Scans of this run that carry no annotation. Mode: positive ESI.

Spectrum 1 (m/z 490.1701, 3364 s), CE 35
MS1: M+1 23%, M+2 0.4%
147.0381 45
271.1139 40
272.3062 21
273.1118 48
307.2632 8
309.0043 59
310.0516 18
321.2128 7
328.0877 7
343.0782 13
344.3203 30
350.9225 12
353.2460 12
371.1302 10
403.4845 7
416.3991 8
417.4232 9
446.3112 13
447.3438 24
455.4408 17
457.8277 16
459.5258 6
463.5151 8
464.1259 7
472.7390 100
473.4042 45
474.3717 63
482.0544 12

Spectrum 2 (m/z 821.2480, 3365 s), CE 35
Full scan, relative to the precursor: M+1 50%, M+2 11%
271.0378 90
313.2362 2
433.0735 10
475.0433 4
501.0649 2
519.0391 100
573.3098 7
735.0546 3
803.3257 4

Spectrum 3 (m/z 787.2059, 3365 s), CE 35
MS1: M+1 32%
287.1095 100

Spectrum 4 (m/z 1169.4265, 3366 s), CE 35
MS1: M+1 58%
379.0764 11
391.2095 2
432.8829 4
500.9871 4
519.1966 100
561.2538 4
579.0037 5
615.3815 4
655.3485 8
673.4161 13
767.0569 4
823.1768 3
849.3557 3
881.1622 2
903.2135 22
921.2402 77
945.3617 2
1107.1771 2
1117.5024 7
1151.1687 19

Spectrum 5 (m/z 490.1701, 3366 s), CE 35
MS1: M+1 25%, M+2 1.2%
147.0441 6
221.1265 9
245.0344 9
260.2388 6
265.7735 8
271.1856 40
273.1742 50
291.0901 9
301.3333 10
309.7225 37
325.3927 6
328.8785 8
330.2245 6
344.3557 18
398.2177 8
405.0997 7
417.2742 6
434.7442 6
445.4617 59
447.4142 14
455.1209 11
458.1090 6
463.5222 40
464.3940 37
471.6528 6
473.1791 100
474.2453 41
481.6756 15

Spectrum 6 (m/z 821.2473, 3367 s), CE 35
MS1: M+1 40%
271.1398 86
313.0998 2
433.1132 8
475.1176 2
501.0976 2
519.1503 100
573.2010 5
735.1963 2
803.1570 3

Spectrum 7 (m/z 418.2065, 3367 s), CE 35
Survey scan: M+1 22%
126.9297 22
135.0014 69
144.9249 17
151.9611 2
152.9895 4
159.1438 9
203.9808 2
212.0982 2
213.0089 8
230.9680 100
248.8828 81
267.0502 5
284.0709 38
343.3171 2
347.2447 3
355.2561 7
365.1801 2
372.0084 2
373.1004 4
376.0889 4
383.2411 14
399.3186 3
400.3790 17
401.3506 2

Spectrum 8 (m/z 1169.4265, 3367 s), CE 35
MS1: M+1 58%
345.0801 3
385.1883 7
415.0923 10
434.3977 5
475.3339 6
501.1371 8
519.2173 100
520.2752 71
594.2828 4
638.1699 3
651.2454 6
655.4089 5
760.4195 8
768.1499 12
904.2355 31
921.8097 67
922.5637 25
963.1716 10
964.3042 9
1008.7209 6
1012.4895 11
1038.6797 4
1046.9314 4
1090.0200 4
1107.9775 6
1116.3392 9
1126.2216 3
1152.2319 42

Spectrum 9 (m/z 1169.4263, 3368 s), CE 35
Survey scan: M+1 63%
367.0805 2
379.0111 5
403.1253 3
433.0313 4
475.1141 3
483.1504 3
501.0927 4
519.2170 98
561.0031 4
619.4543 3
655.1399 14
673.0837 7
731.2064 3
767.0793 9
773.3500 3
885.3190 7
903.3049 21
921.2611 100
963.1179 2
1018.0112 3
1065.7115 3
1083.3545 3
1107.2565 5
1123.9299 2
1151.1700 25

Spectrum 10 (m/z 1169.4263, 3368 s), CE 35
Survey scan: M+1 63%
349.3887 8
379.0954 7
465.3989 3
475.1475 7
484.1295 5
501.0244 9
519.2071 100
520.0854 76
561.0450 6
627.2834 10
637.4246 7
655.5945 8
656.3503 8
673.3865 11
674.2393 16
750.2662 5
766.8605 3
767.9709 7
860.4459 6
886.5231 9
903.2704 6
904.3887 20
921.3766 45
922.3435 94
1084.2719 7
1126.1532 12
1134.3433 11
1152.5803 15

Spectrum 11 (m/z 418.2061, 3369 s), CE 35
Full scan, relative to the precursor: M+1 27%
126.8974 33
129.0646 2
135.0405 81
145.0434 24
147.1514 3
151.9719 10
152.9105 5
158.9793 4
168.9632 2
189.1675 3
212.8355 5
231.0255 100
248.8613 92
256.1543 10
265.7620 8
284.1179 70
329.6691 3
332.2600 3
337.3719 3
365.0764 3
372.2404 3
373.3287 9
375.3632 4
382.1439 4
383.2035 17
400.3454 16
401.4709 5
409.3091 3

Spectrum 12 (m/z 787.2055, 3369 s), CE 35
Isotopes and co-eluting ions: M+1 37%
287.0502 100

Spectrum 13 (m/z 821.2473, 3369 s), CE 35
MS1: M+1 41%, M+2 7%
271.0546 88
433.0814 9
519.1192 100
573.2704 8
734.9888 3
803.2828 4

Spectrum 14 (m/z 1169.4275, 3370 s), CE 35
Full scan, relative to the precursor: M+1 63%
349.1574 2
367.2985 3
379.0266 5
433.1730 4
519.2373 100
560.8420 5
655.3563 15
673.4498 15
749.1109 3
767.1824 9
903.2140 18
920.5426 9
921.3567 86
945.3920 6
1083.1293 2
1107.3203 3
1133.4354 5
1151.1346 14

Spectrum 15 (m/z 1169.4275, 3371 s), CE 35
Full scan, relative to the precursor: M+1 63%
349.1624 8
350.2922 6
403.1778 6
475.7909 5
519.0914 100
520.1762 82
609.2168 7
615.0941 6
616.3917 7
627.9550 7
655.5416 7
656.4939 30
674.3149 20
749.0586 8
767.5496 8
768.2971 21
809.7621 6
864.2632 5
886.4734 12
903.5420 12
904.3281 29
921.5015 48
922.1930 100
994.1522 8
1084.6566 8
1108.4683 12
1125.9084 6
1152.2175 28

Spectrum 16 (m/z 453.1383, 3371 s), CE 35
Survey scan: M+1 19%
146.9657 100
164.9956 3
187.1337 4
231.0006 7
255.1756 2
270.8435 7
289.1481 4
291.1240 52
309.1086 12
351.1425 8
393.2845 2
399.1255 4
417.2475 6
434.4561 9
435.1639 16

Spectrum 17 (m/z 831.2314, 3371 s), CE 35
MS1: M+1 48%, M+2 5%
271.0185 100
301.1066 3
313.1885 3
349.1974 2
367.1500 3
433.0197 5
475.2025 4
501.0030 3
519.1321 92
525.1201 2
547.2422 5
565.2215 7
583.2018 11
744.9653 3
777.2659 3
795.1216 4
813.1750 16

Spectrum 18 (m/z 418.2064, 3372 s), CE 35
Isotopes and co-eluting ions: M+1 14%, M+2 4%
126.9143 26
135.0029 36
136.8284 4
144.9181 10
151.8435 4
152.9173 4
158.9592 7
162.0340 3
186.0844 4
213.1191 4
230.9213 100
249.0497 69
253.9697 2
266.0682 4
284.0154 35
294.1125 4
312.8883 2
315.2839 4
347.0500 2
365.1807 6
372.8984 7
378.1855 4
383.4017 6
386.2924 3
387.2646 3
399.6654 11
400.2892 18
403.0307 4

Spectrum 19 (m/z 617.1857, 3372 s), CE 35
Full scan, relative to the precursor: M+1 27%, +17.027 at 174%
285.7197 2
301.0441 5
315.0009 3
432.2579 2
436.2472 3
450.4475 3
527.4669 2
555.4528 3
557.6210 4
572.8548 9
581.2320 12
584.5878 4
587.2498 2
589.4718 4
598.2233 7
599.2528 100
607.4039 2

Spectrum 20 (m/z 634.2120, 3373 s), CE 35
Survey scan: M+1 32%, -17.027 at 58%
211.9811 4
255.1168 76
271.2205 20
286.1836 5
301.1479 11
313.2679 20
314.6855 33
317.2941 10
331.1068 21
332.2816 13
333.2630 6
349.2822 8
375.1985 5
386.6601 7
433.0981 15
453.1085 22
453.7859 6
459.2159 6
503.1745 80
506.2429 7
546.3971 5
549.2755 8
557.3688 7
559.3146 5
573.0731 7
591.2505 19
599.2320 15
617.3423 100

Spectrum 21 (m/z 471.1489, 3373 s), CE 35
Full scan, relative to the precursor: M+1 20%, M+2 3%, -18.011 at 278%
160.0324 6
164.9837 19
208.8869 6
210.1900 6
227.0410 8
228.2778 5
230.2581 7
231.9532 6
281.0923 11
291.2190 6
297.2102 22
338.2946 17
339.3049 14
359.2435 11
382.7313 36
385.1988 11
390.3710 8
397.3845 12
410.9744 8
413.3781 6
424.3855 5
425.0706 22
426.3825 23
435.4248 6
439.9046 19
452.8151 100
453.7682 50
461.9768 9

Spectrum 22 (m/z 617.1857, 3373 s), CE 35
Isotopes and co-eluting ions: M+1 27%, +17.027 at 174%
205.0497 5
308.8577 4
332.2221 5
349.3859 5
350.3308 4
367.9687 7
392.3087 6
401.2638 8
436.3130 10
447.1552 5
449.5366 9
471.2831 9
481.6699 9
527.2182 5
547.1069 8
553.3126 15
556.7031 5
558.3845 8
565.1054 14
572.1428 4
573.3043 10
574.4706 18
582.1205 18
586.1424 5
588.3873 7
590.0887 13
600.1755 100
600.8705 5

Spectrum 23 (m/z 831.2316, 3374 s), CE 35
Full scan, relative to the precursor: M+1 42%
271.0243 100
313.1439 3
367.1160 3
432.9236 6
475.1757 2
501.1761 2
519.0754 88
547.1829 6
565.1673 8
583.2714 10
745.1169 4
795.1357 4
813.2365 16

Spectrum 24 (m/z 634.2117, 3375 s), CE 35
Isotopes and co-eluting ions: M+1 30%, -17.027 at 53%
254.2126 3
269.2141 16
270.1871 5
271.0742 4
272.1542 4
283.1169 3
287.1849 7
291.1613 8
295.2065 5
306.0529 4
307.0859 3
313.1184 32
314.1854 7
315.1388 32
316.1182 7
317.1548 3
331.1238 100
332.2509 27
416.9308 3
452.3505 9
453.0797 43
572.3938 3
589.3371 6
590.3831 3
597.1376 4
605.3124 5
615.2947 64
616.4331 74

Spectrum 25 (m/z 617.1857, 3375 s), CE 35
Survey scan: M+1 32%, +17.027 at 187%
301.1573 6
464.2194 4
554.3941 3
555.4781 3
571.4258 3
572.5602 3
573.3654 4
581.2764 9
582.3970 4
586.3193 2
598.6789 15
599.3721 100

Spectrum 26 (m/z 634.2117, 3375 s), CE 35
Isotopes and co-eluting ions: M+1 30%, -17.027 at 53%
255.0204 46
270.0581 5
271.1398 51
288.1096 7
295.2438 6
297.3411 7
313.2768 5
314.3483 13
315.3124 14
316.1366 17
329.2486 5
331.2529 23
332.1172 29
333.2283 8
384.2111 7
401.2294 8
452.9314 39
453.9244 46
454.7086 7
463.7604 15
485.4250 5
496.2104 6
503.2045 52
575.4749 5
591.1645 25
599.1424 10
616.1626 7
617.2938 100

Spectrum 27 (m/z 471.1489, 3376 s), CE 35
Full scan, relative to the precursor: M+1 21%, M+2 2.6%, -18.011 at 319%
271.0695 5
273.0601 5
291.0911 3
323.0811 3
332.2476 3
337.1057 8
355.0416 5
383.3205 3
397.2938 2
409.5016 2
416.9807 3
425.2720 4
432.7787 2
434.8149 7
439.1595 4
451.9584 2
452.9056 100
453.8309 6

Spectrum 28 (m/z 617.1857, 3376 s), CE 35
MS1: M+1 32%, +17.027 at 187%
239.0452 7
273.0168 8
281.2751 6
302.1525 22
303.2457 8
316.1311 18
384.2184 12
387.0820 9
394.2999 8
410.3644 12
439.2887 9
448.1448 8
451.3110 10
453.0750 8
471.5342 31
479.3312 7
510.6750 16
513.9216 20
524.4026 15
552.4224 31
558.7639 12
567.2071 11
573.5505 10
585.1912 7
588.5173 7
590.2010 10
600.2563 100
609.4955 15

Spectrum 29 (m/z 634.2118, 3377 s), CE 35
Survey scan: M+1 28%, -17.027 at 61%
194.9497 4
195.9227 3
224.2642 4
240.1642 6
242.1435 3
243.2223 4
266.1993 5
269.2900 11
270.2638 7
287.2536 6
288.3056 5
295.3449 7
296.1791 7
299.2555 3
313.1957 40
314.0899 22
315.1458 33
316.2451 20
331.1295 90
332.2109 61
453.0230 18
463.0843 5
597.4180 5
598.3495 5
602.4574 4
605.3694 4
615.2482 27
616.2217 100

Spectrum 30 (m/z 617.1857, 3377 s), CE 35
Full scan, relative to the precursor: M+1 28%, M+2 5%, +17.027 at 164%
225.0052 3
271.1847 4
292.2126 3
297.3417 6
301.2126 13
372.3168 4
389.2493 2
408.0901 3
434.3427 3
436.2454 7
445.1370 2
449.0483 3
452.2986 4
455.1877 3
456.9730 2
508.9183 3
518.4923 3
531.4101 2
537.4811 2
545.2324 8
555.2916 6
557.0558 3
571.2494 4
573.3734 10
581.2842 21
582.1017 3
589.2162 5
599.3034 100

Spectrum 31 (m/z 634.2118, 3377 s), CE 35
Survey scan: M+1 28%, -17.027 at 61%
255.1025 20
269.1644 14
270.1475 12
271.0097 33
271.9589 6
288.2693 5
291.1984 8
292.1317 16
297.1190 12
301.0040 6
313.1946 25
314.1425 34
315.2041 25
316.2818 32
331.1509 65
332.0787 76
333.1664 6
385.0444 5
435.1346 5
452.8705 46
453.7984 97
473.2652 6
503.0856 19
590.9847 13
599.2180 5
616.2950 100
617.2632 90
626.5059 9

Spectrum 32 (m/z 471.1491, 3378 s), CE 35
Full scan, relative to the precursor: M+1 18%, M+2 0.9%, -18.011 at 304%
270.8889 10
288.9991 9
291.2203 3
306.8738 4
383.2198 2
435.2531 6
452.4165 41
453.1895 100

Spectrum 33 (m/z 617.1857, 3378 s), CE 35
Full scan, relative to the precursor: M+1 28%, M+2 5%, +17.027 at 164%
272.2104 20
285.8697 28
302.3362 40
315.3741 70
344.2557 27
423.0316 41
430.2936 65
436.1537 46
437.2579 87
444.0076 27
445.4404 21
450.4526 76
454.3749 25
456.4688 36
522.3121 24
535.7991 44
537.0632 53
543.2820 31
556.3309 39
558.1258 34
574.6193 59
575.3734 44
585.1387 33
589.1765 22
592.9899 42
600.5714 100
603.5423 70
608.8387 91

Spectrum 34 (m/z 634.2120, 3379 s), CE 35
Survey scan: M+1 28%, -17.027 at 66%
196.0385 3
209.0886 4
244.2856 5
251.2042 6
269.0820 6
270.0827 10
271.1121 3
272.0526 4
287.3501 3
288.2415 5
296.1489 5
300.7359 5
313.3570 21
314.1749 38
315.1355 14
316.2581 20
318.1762 6
331.1334 37
332.1950 50
359.4072 4
446.3202 4
452.6898 5
453.3612 3
562.6229 3
588.3627 7
599.3022 6
605.9756 6
616.2554 100

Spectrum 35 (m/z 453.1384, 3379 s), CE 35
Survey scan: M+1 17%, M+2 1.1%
146.9868 100
147.9406 57
164.9152 5
165.9132 4
187.0173 4
230.9126 3
232.0749 4
255.1122 3
256.0831 6
271.0800 6
272.1644 5
289.0537 2
290.0788 5
291.0670 29
292.1507 59
309.0507 8
310.1099 14
351.1837 6
352.0747 9
400.1629 4
418.1083 6
436.1669 20

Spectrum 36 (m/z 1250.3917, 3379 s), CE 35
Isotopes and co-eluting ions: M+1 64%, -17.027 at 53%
848.5272 100

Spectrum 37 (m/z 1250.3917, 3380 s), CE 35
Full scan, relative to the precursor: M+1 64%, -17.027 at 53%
552.2981 16
617.3169 63
917.7183 53
1089.6289 100

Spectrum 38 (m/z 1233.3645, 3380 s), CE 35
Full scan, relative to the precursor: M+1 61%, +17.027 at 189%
1076.3038 100

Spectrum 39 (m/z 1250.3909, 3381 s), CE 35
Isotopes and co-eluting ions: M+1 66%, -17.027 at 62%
1206.2229 100

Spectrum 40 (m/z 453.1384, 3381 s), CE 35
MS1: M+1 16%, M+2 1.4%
146.9447 100
148.0578 75
164.9061 4
165.9717 3
187.0498 4
187.9272 4
231.0046 5
232.0328 5
255.0962 5
255.9886 5
271.2208 5
272.1232 4
274.1784 3
290.0919 3
291.0773 23
292.0549 65
309.0090 8
310.1298 14
351.2836 6
352.2010 16
399.7993 5
418.0810 6
435.9873 19

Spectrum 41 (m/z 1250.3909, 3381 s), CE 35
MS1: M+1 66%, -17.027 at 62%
692.5757 100
913.4695 46
1190.6952 52
1215.4978 92

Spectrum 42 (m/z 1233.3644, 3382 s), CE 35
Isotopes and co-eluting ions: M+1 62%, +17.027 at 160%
494.5144 52
908.4038 100

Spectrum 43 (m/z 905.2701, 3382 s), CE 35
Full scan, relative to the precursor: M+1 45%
272.9827 5
291.1238 19
306.9765 3
309.0078 4
379.3380 13
381.0156 3
399.1107 3
435.2664 21
453.1534 100
455.1871 3
513.5561 2
558.9261 3
579.4016 4
598.9793 16
609.4420 4
617.0249 5
639.2396 3
645.4843 4
656.9673 13
694.8900 3
705.2264 3
723.1653 4
741.1466 23
761.2469 2
797.6115 4
811.4332 2
868.9414 12
887.0673 30

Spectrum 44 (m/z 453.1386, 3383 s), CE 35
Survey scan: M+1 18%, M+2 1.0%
146.9408 100
147.9403 76
165.0296 3
166.0303 3
187.1700 2
188.1531 4
231.0364 5
232.1311 5
256.0301 11
271.0592 6
272.1381 7
274.1357 2
289.1416 2
289.9990 4
291.0095 25
292.1221 79
309.1891 9
310.0652 18
351.1507 5
352.2083 10
399.9862 2
418.0178 9
436.0436 25

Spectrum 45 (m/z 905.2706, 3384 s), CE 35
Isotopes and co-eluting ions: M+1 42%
255.0192 2
289.2467 2
291.2672 9
309.1358 4
333.0423 8
398.9525 5
434.7449 5
453.1324 100
481.0195 5
505.2476 3
523.4172 4
549.3859 7
577.0083 6
579.1298 4
599.2535 22
627.2907 5
632.8183 3
689.4184 3
699.3749 2
704.4345 2
707.0249 2
722.8643 4
743.3723 4
803.2436 6
819.0558 3
861.3664 2
887.1839 36

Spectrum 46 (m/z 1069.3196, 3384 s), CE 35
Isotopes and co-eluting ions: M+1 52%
599.3754 66
644.5096 66
1011.4355 50
1050.5095 100

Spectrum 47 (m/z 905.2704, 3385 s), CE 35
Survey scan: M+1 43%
255.1472 5
291.3106 10
373.0318 2
399.2532 4
416.4899 6
417.2177 4
434.9947 10
453.1754 100
533.1766 12
559.0458 3
565.3986 7
580.8509 6
598.9313 21
704.8369 4
723.0952 6
741.3915 21
761.1810 10
846.4927 5
869.2045 28
887.2778 45

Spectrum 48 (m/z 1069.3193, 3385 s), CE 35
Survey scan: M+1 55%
451.1461 83
453.4513 96
540.6130 100
644.5249 43
904.0874 61
963.1555 38

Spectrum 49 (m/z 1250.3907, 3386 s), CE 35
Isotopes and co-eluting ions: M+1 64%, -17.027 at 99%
568.7256 40
893.1877 100

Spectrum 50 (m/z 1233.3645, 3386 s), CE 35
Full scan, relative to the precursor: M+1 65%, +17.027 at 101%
905.4825 100

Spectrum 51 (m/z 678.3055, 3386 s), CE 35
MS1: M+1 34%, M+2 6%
221.0224 9
303.1116 2
327.0938 5
329.1249 3
353.3147 2
367.2038 13
385.1356 12
400.1835 2
403.0899 3
428.1558 2
433.1985 4
456.1406 3
496.1538 5
513.2067 10
530.6341 4
531.2410 68
549.2369 100
560.2656 2
578.2254 2
585.2388 13
603.2479 31
642.4607 13
659.5869 5
660.2885 51

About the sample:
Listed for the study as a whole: Petroselinum crispum, blank sample
Acquired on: LTQ-FT (Thermo Fisher Scientific)
Run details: tissue: shoot; treatment: greenhouse grown; organism: Petroselinum crispum
Dataset: LC-MS analysis of parsley
Accession: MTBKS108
